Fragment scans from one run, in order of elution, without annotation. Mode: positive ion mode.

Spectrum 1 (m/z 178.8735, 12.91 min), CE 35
54.9783 57
88.0218 99
147.1595 68
149.9701 76
149.9772 77
149.9917 71
150.0000 100
150.0133 83

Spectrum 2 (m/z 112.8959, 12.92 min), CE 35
55.0760 71
67.6843 76
112.8963 100

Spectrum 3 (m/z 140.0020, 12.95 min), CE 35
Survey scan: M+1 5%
55.2771 27
55.7311 25
56.3548 26
56.9651 29
58.4233 26
58.4642 27
61.4307 28
61.5926 27
63.5881 27
67.6637 30
69.0338 100
72.5435 28
80.2073 28
108.3467 32
126.7319 29

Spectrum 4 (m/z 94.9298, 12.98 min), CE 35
53.8630 87
60.2980 100
65.1311 95
77.9044 100
84.3457 79
87.4901 85

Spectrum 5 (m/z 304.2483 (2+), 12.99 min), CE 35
54.9499 5
60.3523 5
67.9321 4
68.5411 5
69.0703 69
69.2108 5
90.6986 5
111.1174 100
112.8962 13
114.8935 7
127.6199 5
199.1694 23
266.0051 5
292.5452 6
365.5178 5
462.7255 5
486.4279 5

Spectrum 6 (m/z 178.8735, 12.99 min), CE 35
53.5882 27
78.7757 26
79.1783 26
88.0219 38
92.5888 28
107.4153 25
112.2078 33
114.8386 28
124.3595 27
158.2224 27
173.5460 100
175.4456 30
178.8739 68

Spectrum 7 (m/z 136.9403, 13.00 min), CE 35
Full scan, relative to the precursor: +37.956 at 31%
53.9077 31
67.0545 39
81.0702 100
87.0291 33
95.0860 57
109.0114 32

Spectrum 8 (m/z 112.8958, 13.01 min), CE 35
59.0395 77
65.5624 85
66.2166 74
87.1000 70
89.2289 85
91.4275 71
91.5723 77
93.5018 88
97.6298 89
104.1772 78
105.6795 100

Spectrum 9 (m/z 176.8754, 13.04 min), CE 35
52.3563 18
55.2069 18
55.4799 16
56.8147 14
58.8248 15
126.1130 15
141.0893 15
144.7923 16
176.8760 100

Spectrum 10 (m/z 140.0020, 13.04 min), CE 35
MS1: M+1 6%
51.0106 26
62.9861 23
63.8999 29
69.0338 100

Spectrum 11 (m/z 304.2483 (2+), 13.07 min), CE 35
54.1632 4
57.6932 5
69.0703 52
105.6391 4
111.1174 100
112.4954 5
112.8961 10
114.8939 9
115.9155 4
171.0913 4
199.1696 23
229.9182 4
231.1291 4
236.3498 5
327.9251 4
397.1269 5
506.0717 5
604.0233 5

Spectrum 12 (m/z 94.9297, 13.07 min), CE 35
55.0011 73
82.0263 77
94.9300 100

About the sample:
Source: Vibrio cholerae
MS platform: Thermo Fusion Orbitrap
Study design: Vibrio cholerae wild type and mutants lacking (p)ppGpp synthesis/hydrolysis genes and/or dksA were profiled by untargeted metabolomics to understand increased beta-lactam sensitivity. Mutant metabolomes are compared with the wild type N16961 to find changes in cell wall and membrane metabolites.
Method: hilic pos
Strain: N16961 background
Material: bacterial cells
Sample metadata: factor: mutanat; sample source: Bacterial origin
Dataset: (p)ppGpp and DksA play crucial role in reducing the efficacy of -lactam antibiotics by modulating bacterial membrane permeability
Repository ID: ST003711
